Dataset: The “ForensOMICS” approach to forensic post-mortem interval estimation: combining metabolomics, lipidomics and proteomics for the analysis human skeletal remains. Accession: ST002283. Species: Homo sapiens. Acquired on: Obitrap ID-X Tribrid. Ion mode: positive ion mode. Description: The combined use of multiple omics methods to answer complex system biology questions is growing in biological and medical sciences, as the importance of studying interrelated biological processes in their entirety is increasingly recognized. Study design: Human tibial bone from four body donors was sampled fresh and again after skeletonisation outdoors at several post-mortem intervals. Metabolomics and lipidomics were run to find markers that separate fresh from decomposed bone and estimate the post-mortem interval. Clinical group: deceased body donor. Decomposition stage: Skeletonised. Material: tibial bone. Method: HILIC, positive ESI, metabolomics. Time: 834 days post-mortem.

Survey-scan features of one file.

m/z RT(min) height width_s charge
582.2867 10.32 4.1e4 6 1
383.1922 10.33 2.1e5 7 1
281.1212 10.33 2.1e5 4 1
300.1658 10.33 1.6e5 3 1
571.9289 10.33 1.0e5 16 -
286.1390 10.33 8.7e4 9 -
259.1393 10.33 7.2e4 9 -
523.0000 10.33 5.7e4 4 -
413.2138 10.33 4.9e4 5 -
694.3610 10.33 4.7e4 6 -
449.2109 10.33 4.6e4 4 -
537.6751 10.33 4.5e4 3 3
427.2290 10.33 4.3e4 5 -
435.1955 10.33 4.2e4 6 -
412.2661 10.33 4.2e4 3 -
118.0858 10.34 2.4e5 4 1
506.2320 10.34 5.3e4 7 -
372.1987 10.34 4.8e4 5 -
510.2661 10.39 5.7e4 6 -
546.2632 10.40 7.7e4 5 1
524.2815 10.40 4.8e4 5 -
414.2454 10.40 4.4e4 4 -
118.0859 10.42 2.6e5 6 -
307.1368 10.42 1.3e5 5 -
511.2498 10.42 9.7e4 7 1
382.2558 10.42 8.7e4 4 1
393.1854 10.42 6.3e4 4 -
285.1550 10.43 2.4e5 5 1
441.2929 10.43 4.8e4 5 -
415.2296 10.43 4.5e4 5 -
200.1752 10.46 4.4e4 5 -
287.2182 10.47 1.5e5 8 -
225.0952 10.48 1.1e5 4 -
358.2557 10.48 7.2e4 4 -
189.0864 10.48 5.1e4 4 -
387.1985 10.48 4.8e4 4 -
118.0859 10.49 2.2e5 4 -
246.1555 10.50 1.3e5 4 -
255.1057 10.50 6.8e4 5 -
356.1922 10.51 1.8e5 5 1
378.1746 10.52 9.7e4 6 -
125.9859 10.56 2.1e5 46 -
281.1212 10.56 1.2e5 6 -
259.1393 10.56 1.2e5 5 -
365.1052 10.56 1.2e5 3 -
414.2820 10.57 5.7e4 6 -
118.0859 10.58 2.6e5 10 -
501.2446 10.58 1.0e5 5 1
317.1923 10.58 7.8e4 5 -
557.9132 10.58 5.1e4 12 -
577.3649 10.58 4.3e4 2 -
510.2660 10.63 9.7e4 6 1
145.0967 10.64 2.7e5 197 -
378.2246 10.64 2.2e5 3 1
173.4592 10.64 1.2e5 2 -
211.0795 10.64 1.0e5 2 -
517.7896 10.64 4.6e4 5 -
498.2660 10.64 4.4e4 5 -
143.9964 10.66 7.4e4 35 -
258.1093 10.66 6.7e4 5 -
398.2029 10.67 9.0e4 5 -
287.2182 10.67 8.6e4 5 -
281.1213 10.68 1.1e5 5 1
257.1714 10.68 4.6e4 5 -
440.2610 10.69 4.2e4 5 -
461.2661 10.71 5.8e4 6 2
342.1766 10.72 1.4e5 4 1
344.2399 10.72 8.8e4 5 1
453.2925 10.72 6.5e4 4 1
495.2552 10.72 6.2e4 7 1
439.2769 10.72 5.9e4 3 -
354.2242 10.72 4.4e4 4 -
154.1334 10.73 7.2e4 4 -
439.2292 10.74 1.0e5 7 1
173.4591 10.75 1.3e5 5 -
118.0858 10.76 2.2e5 2 -
345.2240 10.76 7.5e4 5 -
413.2137 10.76 5.7e4 5 -
404.7425 10.76 4.4e4 4 -
125.9858 10.77 2.4e5 13 -
112.0865 10.78 7.4e4 6 -
601.3425 10.78 4.8e4 3 -
303.8829 10.80 1.2e5 3 -
379.2086 10.82 8.0e4 5 1
344.2400 10.85 1.1e5 5 -
356.2400 10.85 9.9e4 6 -
567.2873 10.85 8.8e4 5 1
558.2657 10.85 6.7e4 5 1
517.2974 10.85 6.0e4 8 -
770.5483 10.85 5.4e4 5 -
202.1657 10.88 2.4e5 4 1
257.1965 10.89 9.6e4 3 -
273.2026 10.89 9.5e4 3 -
257.1714 10.89 7.2e4 3 -
455.2242 10.89 4.9e4 4 -
279.1787 10.89 4.7e4 5 -
552.8158 10.89 4.4e4 7 2
130.1586 10.90 3.0e5 15 -
125.9859 10.90 2.4e5 14 -
173.4586 10.90 5.1e4 5 -
413.2138 10.93 5.0e4 5 -
552.2765 10.93 4.5e4 7 1
338.1425 10.95 1.2e5 4 -
510.3131 10.95 7.3e4 5 -
326.6972 10.95 4.6e4 6 -
494.8106 10.96 1.1e5 5 -
471.7948 10.96 6.2e4 5 -
316.1606 10.97 5.9e4 5 -
285.2026 10.97 1.2e5 4 1
259.1870 10.97 9.9e4 5 -
131.1287 10.97 9.1e4 5 -
312.6942 10.97 6.2e4 5 2
356.2399 11.01 7.6e4 4 -
439.2529 11.02 4.7e4 4 -
303.8828 11.03 1.8e5 2 -
186.1344 11.03 6.4e4 6 -
121.9658 11.03 5.7e4 78 -
275.1341 11.03 4.7e4 4 -
392.8147 11.03 4.2e4 2 -
173.4590 11.04 6.2e4 3 -
125.9858 11.05 2.7e5 8 -
429.2085 11.05 4.3e4 5 -
569.3504 11.09 4.2e4 5 -
118.0859 11.10 3.0e5 20 -
328.2327 11.10 1.2e5 6 -
220.1498 11.10 8.1e4 6 3
273.2026 11.12 9.6e4 5 -
660.4829 11.12 6.4e4 6 -
904.6899 11.12 4.1e4 10 -
342.2243 11.16 7.5e4 5 -
125.9858 11.17 2.9e5 5 -
139.9875 11.17 8.0e4 24 -
460.3110 11.17 5.0e4 8 -
140.9953 11.18 4.4e4 16 -
413.2614 11.19 7.8e4 5 -
365.1050 11.21 1.8e5 4 1
433.0920 11.21 1.2e5 4 1
184.9850 11.21 1.2e5 28 -
396.0343 11.21 9.7e4 4 -
401.2612 11.21 6.8e4 7 -
532.0081 11.21 6.6e4 4 -
186.9804 11.21 5.6e4 22 -
161.9691 11.21 4.5e4 22 -
427.0748 11.22 8.6e4 4 -
464.0212 11.22 4.5e4 4 -
330.2239 11.24 9.2e4 9 1
271.1870 11.27 1.6e5 5 1
527.3285 11.27 4.5e4 5 -
248.6525 11.28 5.9e4 4 -
301.1974 11.30 4.7e4 4 -
231.1809 11.31 5.9e4 5 -
411.7319 11.31 4.7e4 5 -
316.2083 11.36 7.7e4 4 -
457.2875 11.36 6.3e4 4 -
535.9005 11.36 5.6e4 5 -
169.1079 11.36 5.0e4 4 -
534.0510 11.36 4.8e4 3 -
312.6816 11.42 4.2e4 6 2
389.7193 11.46 4.7e4 5 -
372.2588 11.48 7.0e4 15 -
277.1631 11.48 5.9e4 4 -
244.1760 11.52 5.2e4 6 -
343.8745 11.60 5.3e4 120 -
748.0330 11.61 9.9e4 18 -
689.4896 11.61 9.2e4 6 -
399.2457 11.61 7.1e4 5 -
755.5290 11.61 6.4e4 3 -
173.4605 11.61 6.1e4 2 -
777.5414 11.61 4.9e4 4 -
836.0837 11.61 4.7e4 2 2
264.1552 11.61 4.4e4 4 -
709.4431 11.61 4.2e4 3 2
328.2083 11.67 1.0e5 3 -
734.0180 11.70 5.2e4 9 -
173.4593 11.70 5.2e4 3 -
328.2081 11.80 1.2e5 5 1
143.9964 11.81 1.2e5 65 -
245.1713 11.83 1.6e5 4 -
385.2305 11.83 5.0e4 4 -
799.5556 11.83 4.9e4 3 2
778.0443 11.83 4.7e4 2 -
302.1926 11.92 5.8e4 12 -
303.8828 11.93 7.9e4 7 -
494.8105 11.93 5.8e4 3 -
471.7947 11.93 4.2e4 6 -
282.9043 12.07 4.9e4 51 -
350.8919 12.07 4.7e4 35 -
173.4608 12.12 4.5e4 4 -
220.9339 12.20 1.1e5 75 -
152.9467 12.20 4.9e4 83 -
548.3917 12.21 5.3e4 5 -
173.4607 12.21 4.9e4 2 -
494.8108 12.29 9.0e4 2 -
494.8106 12.35 9.1e4 2 -
471.7947 12.35 6.1e4 2 -
164.9200 12.50 8.6e4 23 -
185.9829 12.50 6.1e4 8 -
226.8904 12.50 6.0e4 11 -
144.9564 12.50 5.0e4 10 -
287.8602 12.53 4.9e4 25 -
792.0594 12.58 5.0e4 9 -
252.9764 12.61 7.8e4 4 -
248.0210 12.61 6.7e4 3 -
481.9025 12.61 6.0e4 5 -
486.8578 12.61 5.2e4 10 -
367.9707 12.61 4.6e4 5 -
137.9828 12.61 4.3e4 4 -
482.9639 12.61 4.2e4 5 -
381.8737 12.62 2.0e5 7 -
366.9093 12.62 1.1e5 7 -
386.8291 12.62 7.4e4 12 -
403.8554 12.62 5.7e4 8 -
269.9254 12.62 5.6e4 12 -
501.8225 12.62 5.4e4 7 -
257.9318 12.62 5.0e4 5 -
292.9412 12.63 6.4e4 14 -
496.8670 12.63 6.1e4 6 -
363.0150 12.63 4.2e4 3 -
218.9741 12.63 9.4e4 23 -
371.8646 12.63 7.0e4 15 -
494.8108 12.64 2.1e5 4 1
471.7948 12.64 1.5e5 4 1
489.8054 12.64 7.4e4 4 -
283.9058 12.64 6.4e4 8 -
570.7109 12.64 6.2e4 3 -
470.8106 12.64 5.6e4 6 -
195.9582 12.64 5.2e4 25 -
453.7837 12.64 4.3e4 6 -
303.8830 12.65 8.5e4 5 -
297.8966 12.75 6.0e4 24 -
262.8871 12.77 1.0e5 21 -
142.9381 12.79 1.3e5 25 -
287.8601 12.80 5.8e4 14 -
376.8199 12.82 4.8e4 12 -
226.8903 12.82 4.2e4 11 -
164.9200 12.84 7.8e4 13 -
494.8106 12.87 7.8e4 3 -
129.0196 12.94 7.8e4 8 -
152.0355 12.95 8.1e4 8 -
169.0453 12.95 6.9e4 8 -
146.0294 12.95 6.6e4 7 -
239.9659 12.95 5.3e4 12 -
111.0091 12.95 4.5e4 8 -
202.9966 12.96 1.3e5 10 1
241.9988 12.96 5.5e4 7 1
272.9414 12.98 6.1e4 12 -
471.7944 12.98 5.3e4 6 -
494.8104 13.17 6.5e4 2 -
110.0083 13.20 9.5e4 16 -
284.2059 13.20 6.7e4 15 -
416.2848 13.20 5.9e4 7 -
240.1798 13.20 5.1e4 18 -
326.3773 13.20 4.7e4 3 -
164.9200 13.31 6.2e4 27 -
149.0229 13.31 5.8e4 244 -
494.8105 13.38 8.1e4 2 -
303.8827 13.38 6.3e4 6 -
471.7944 13.38 5.1e4 3 -
226.8903 13.50 4.4e4 35 -
124.0865 13.57 1.7e5 3 -
182.9845 13.60 1.1e5 3 -
159.9686 13.60 8.0e4 3 -
185.0228 13.69 5.1e4 23 -
791.5574 13.69 5.0e4 2 -
141.9582 13.71 2.4e5 9 -
113.9633 13.71 6.6e4 6 -
129.9808 13.71 5.2e4 24 -
112.9780 13.71 6.5e4 21 -
144.9916 13.71 5.4e4 20 -
162.0070 13.72 8.9e4 26 -
102.9699 13.74 1.3e5 23 -
144.9997 13.75 4.9e4 23 -
412.8623 13.76 1.5e5 27 -
129.9787 13.76 1.1e5 22 -
273.9538 13.76 1.0e5 21 -
604.7895 13.76 7.5e4 13 -
461.8022 13.76 5.9e4 17 -
448.8333 13.76 5.9e4 13 -
362.8853 13.77 2.0e5 15 1
344.8748 13.77 1.9e5 14 1
474.8322 13.77 1.8e5 15 1
195.9581 13.77 6.1e4 36 -
300.9146 13.77 5.3e4 13 -
250.9379 13.78 8.8e4 19 -
275.8868 13.78 6.1e4 37 -
325.9156 13.78 4.2e4 21 -
125.9886 13.79 1.3e5 26 -
385.9016 13.79 1.1e5 15 -
542.8192 13.80 8.2e4 22 -
480.8492 13.80 5.9e4 32 -
130.1586 13.81 2.0e5 13 -
118.0858 13.81 1.8e5 8 -
307.9051 13.81 7.0e4 29 -
168.0156 13.81 5.7e4 27 -
672.7769 13.81 4.5e4 13 -
516.8199 13.81 4.4e4 24 -
608.3833 13.82 7.3e4 13 -
130.1588 13.84 1.8e5 2 -
316.9132 13.85 7.6e4 35 -
386.8634 13.93 4.5e4 35 -
113.9633 13.94 4.8e4 6 -
141.9582 13.95 2.0e5 5 -
182.9846 13.95 9.5e4 5 -
118.0859 14.01 1.6e5 10 -
124.0866 14.06 2.6e5 3 -
130.1586 14.11 2.0e5 19 -
124.0866 14.11 1.8e5 8 -
118.0859 14.11 1.7e5 9 -
494.8105 14.14 6.3e4 3 -
173.4599 14.17 5.2e4 2 -
141.9582 14.20 2.9e5 4 -
113.9633 14.20 6.7e4 4 -
182.9846 14.21 1.1e5 3 -
159.9687 14.21 8.3e4 5 -
130.1586 14.22 2.0e5 5 -
118.0858 14.22 1.7e5 5 -
118.0858 14.28 1.8e5 8 -
372.2588 14.31 6.1e4 7 -
416.2847 14.36 4.6e4 10 -
127.0579 14.37 9.3e4 38 -
118.0858 14.43 1.6e5 3 -
141.9582 14.45 2.7e5 3 -
124.0866 14.45 2.6e5 2 1
182.9846 14.45 1.2e5 3 -
159.9687 14.45 9.3e4 3 -
113.9633 14.45 6.4e4 3 -
118.0859 14.50 2.3e5 4 -
416.2846 14.50 4.5e4 4 -
356.8481 14.50 4.2e4 9 -
124.0866 14.56 1.4e5 2 -
130.1586 14.67 2.7e5 29 -
118.0859 14.67 2.1e5 5 -
173.4610 14.67 4.8e4 6 -
124.0866 14.75 1.7e5 6 1
130.1587 14.83 2.2e5 11 -
124.0866 14.96 2.7e5 2 -
